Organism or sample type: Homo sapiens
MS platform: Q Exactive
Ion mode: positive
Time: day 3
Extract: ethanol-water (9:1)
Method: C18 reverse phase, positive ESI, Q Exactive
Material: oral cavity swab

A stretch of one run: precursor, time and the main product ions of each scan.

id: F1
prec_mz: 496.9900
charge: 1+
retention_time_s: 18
peakList:
- [80.948, 27]
- [82.945, 16]
- [198.862, 8]
- [318.986, 6]
- [340.967, 16]
- [365.105, 100]
- [366.109, 17]
- [376.945, 8]
- [381.079, 59]
- [382.082, 8]

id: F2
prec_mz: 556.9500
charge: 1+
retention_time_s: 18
peakList:
- [80.948, 35]
- [96.922, 67]
- [98.919, 33]
- [196.865, 15]
- [214.006, 13]
- [214.836, 7]
- [365.106, 100]
- [366.109, 24]
- [381.079, 46]
- [382.083, 11]

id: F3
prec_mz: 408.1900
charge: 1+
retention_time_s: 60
peakList:
- [167.070, 100]
- [168.074, 9]
- [188.071, 5]
- [193.086, 5]
- [211.097, 17]
- [229.107, 10]

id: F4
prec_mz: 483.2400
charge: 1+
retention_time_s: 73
peakList:
- [129.102, 4]
- [136.076, 100]
- [140.068, 9]
- [173.129, 47]
- [181.086, 6]
- [201.123, 16]
- [211.097, 5]
- [265.120, 7]
- [283.128, 39]
- [284.133, 5]

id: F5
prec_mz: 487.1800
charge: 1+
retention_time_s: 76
peakList:
- [71.985, 3]
- [140.068, 24]
- [160.799, 3]
- [185.043, 4]
- [205.048, 12]
- [250.081, 13]
- [251.087, 3]
- [259.078, 4]
- [371.653, 4]
- [487.179, 100]

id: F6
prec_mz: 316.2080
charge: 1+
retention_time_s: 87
peakList:
- [86.096, 5]
- [87.044, 72]
- [105.034, 17]
- [149.060, 100]
- [150.063, 15]
- [159.065, 9]
- [175.097, 15]
- [176.091, 8]
- [216.123, 36]
- [316.211, 40]

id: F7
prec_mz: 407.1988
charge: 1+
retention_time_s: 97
peakList:
- [308.157, 10]
- [347.168, 100]
- [348.171, 15]

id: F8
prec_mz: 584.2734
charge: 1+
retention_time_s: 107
peakList:
- [70.065, 100]
- [136.076, 49]
- [207.113, 11]
- [233.129, 47]
- [234.131, 6]
- [253.118, 15]
- [261.123, 25]
- [279.134, 23]
- [350.171, 50]
- [351.175, 11]

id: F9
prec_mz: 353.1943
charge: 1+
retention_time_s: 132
peakList:
- [86.096, 3]
- [89.060, 5]
- [95.049, 3]
- [99.044, 4]
- [99.081, 3]
- [107.085, 3]
- [109.065, 3]
- [123.080, 3]
- [335.184, 4]
- [353.194, 100]

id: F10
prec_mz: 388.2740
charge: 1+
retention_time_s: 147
peakList:
- [59.050, 74]
- [86.097, 90]
- [97.065, 73]
- [99.044, 100]
- [109.065, 68]
- [111.080, 77]
- [123.080, 70]
- [167.070, 96]
- [183.101, 65]
- [307.190, 77]

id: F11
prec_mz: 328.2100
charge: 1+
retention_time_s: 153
peakList:
- [59.050, 69]
- [71.049, 69]
- [95.086, 96]
- [99.044, 100]
- [107.086, 97]
- [123.080, 88]
- [125.096, 96]
- [127.112, 77]
- [155.107, 84]
- [183.102, 63]

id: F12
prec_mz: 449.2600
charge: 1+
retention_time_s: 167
peakList:
- [59.050, 86]
- [95.049, 59]
- [95.086, 85]
- [99.044, 100]
- [107.086, 72]
- [109.065, 67]
- [123.080, 72]
- [125.096, 80]
- [227.128, 79]
- [245.138, 62]

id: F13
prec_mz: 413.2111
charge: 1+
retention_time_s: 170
peakList:
- [95.086, 10]
- [99.044, 18]
- [107.086, 12]
- [109.065, 10]
- [123.080, 11]
- [125.096, 16]
- [143.107, 16]
- [183.102, 11]
- [209.117, 15]
- [413.214, 100]

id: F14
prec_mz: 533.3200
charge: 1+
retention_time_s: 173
peakList:
- [59.050, 63]
- [81.070, 56]
- [95.049, 55]
- [99.044, 94]
- [107.085, 68]
- [109.065, 69]
- [125.096, 96]
- [126.022, 53]
- [462.267, 100]
- [480.276, 65]

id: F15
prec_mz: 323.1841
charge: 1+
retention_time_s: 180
peakList:
- [71.049, 56]
- [95.086, 75]
- [99.044, 84]
- [107.086, 55]
- [109.065, 55]
- [123.080, 62]
- [153.091, 50]
- [197.012, 71]
- [305.174, 81]
- [323.183, 100]

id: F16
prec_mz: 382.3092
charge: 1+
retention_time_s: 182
peakList:
- [81.070, 73]
- [93.070, 61]
- [95.086, 75]
- [99.044, 100]
- [107.086, 74]
- [109.065, 60]
- [123.080, 71]
- [125.096, 56]
- [127.112, 55]
- [149.096, 57]

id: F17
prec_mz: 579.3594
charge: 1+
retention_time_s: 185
peakList:
- [59.050, 26]
- [81.070, 17]
- [83.049, 18]
- [95.086, 16]
- [99.044, 18]
- [123.080, 18]
- [125.096, 23]
- [227.126, 18]
- [463.271, 17]
- [579.354, 100]

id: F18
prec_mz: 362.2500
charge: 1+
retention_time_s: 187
peakList:
- [81.070, 66]
- [93.070, 57]
- [95.085, 85]
- [97.101, 60]
- [107.086, 62]
- [109.101, 58]
- [125.096, 99]
- [155.107, 63]
- [183.102, 57]
- [291.195, 100]

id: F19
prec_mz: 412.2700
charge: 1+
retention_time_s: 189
peakList:
- [81.070, 60]
- [93.070, 61]
- [95.085, 67]
- [99.044, 100]
- [107.085, 70]
- [109.065, 57]
- [109.101, 58]
- [123.080, 61]
- [125.096, 74]
- [127.112, 54]

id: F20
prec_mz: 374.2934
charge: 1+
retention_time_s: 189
peakList:
- [59.050, 93]
- [69.034, 69]
- [81.070, 55]
- [95.086, 75]
- [97.028, 86]
- [99.044, 71]
- [107.086, 64]
- [125.096, 58]
- [155.107, 100]
- [185.081, 59]

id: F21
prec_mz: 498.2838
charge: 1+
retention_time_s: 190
peakList:
- [59.050, 89]
- [95.086, 88]
- [99.044, 68]
- [107.086, 79]
- [124.006, 75]
- [133.101, 80]
- [339.269, 76]
- [357.279, 100]
- [382.312, 73]
- [462.267, 65]

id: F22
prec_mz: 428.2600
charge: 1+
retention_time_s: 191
peakList:
- [81.070, 59]
- [93.070, 54]
- [95.086, 67]
- [97.101, 53]
- [99.044, 100]
- [101.060, 60]
- [107.085, 57]
- [121.101, 60]
- [125.096, 98]
- [127.112, 58]

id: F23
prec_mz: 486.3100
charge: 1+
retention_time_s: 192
peakList:
- [81.070, 65]
- [93.070, 52]
- [95.086, 66]
- [99.044, 100]
- [107.085, 85]
- [109.065, 52]
- [109.101, 60]
- [123.080, 66]
- [125.096, 94]
- [227.127, 56]

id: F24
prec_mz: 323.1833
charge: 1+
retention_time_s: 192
peakList:
- [95.049, 20]
- [95.086, 25]
- [99.044, 22]
- [109.065, 22]
- [123.080, 26]
- [149.060, 21]
- [153.091, 28]
- [287.164, 28]
- [305.174, 26]
- [323.183, 100]

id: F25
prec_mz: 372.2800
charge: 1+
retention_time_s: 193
peakList:
- [81.070, 100]
- [93.070, 76]
- [95.085, 78]
- [99.044, 65]
- [107.086, 78]
- [109.101, 74]
- [123.080, 64]
- [125.096, 73]
- [133.101, 97]
- [161.096, 68]

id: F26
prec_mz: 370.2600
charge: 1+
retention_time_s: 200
peakList:
- [67.055, 81]
- [71.086, 70]
- [81.070, 95]
- [93.070, 90]
- [95.085, 100]
- [99.080, 83]
- [107.085, 82]
- [109.101, 94]
- [121.101, 65]
- [125.096, 91]

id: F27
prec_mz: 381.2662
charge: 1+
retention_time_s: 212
peakList:
- [81.070, 12]
- [93.070, 14]
- [95.086, 16]
- [99.044, 11]
- [107.085, 12]
- [109.101, 11]
- [127.112, 9]
- [149.060, 13]
- [193.122, 11]
- [381.264, 100]

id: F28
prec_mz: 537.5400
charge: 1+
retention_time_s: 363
peakList:
- [281.295, 34]
- [282.278, 100]
- [283.282, 17]
- [299.305, 24]
- [300.309, 5]
- [537.539, 7]

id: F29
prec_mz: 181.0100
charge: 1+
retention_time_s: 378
peakList:
- [57.935, 4]
- [98.961, 10]
- [116.972, 100]
- [117.981, 4]
- [125.972, 5]
- [139.988, 92]
- [140.082, 4]
- [140.996, 19]
- [141.066, 4]
- [164.082, 7]

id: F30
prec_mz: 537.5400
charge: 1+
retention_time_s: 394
peakList:
- [90.977, 3]
- [281.295, 33]
- [282.279, 100]
- [283.282, 17]
- [299.061, 7]
- [299.306, 27]
- [300.308, 3]
- [537.536, 9]
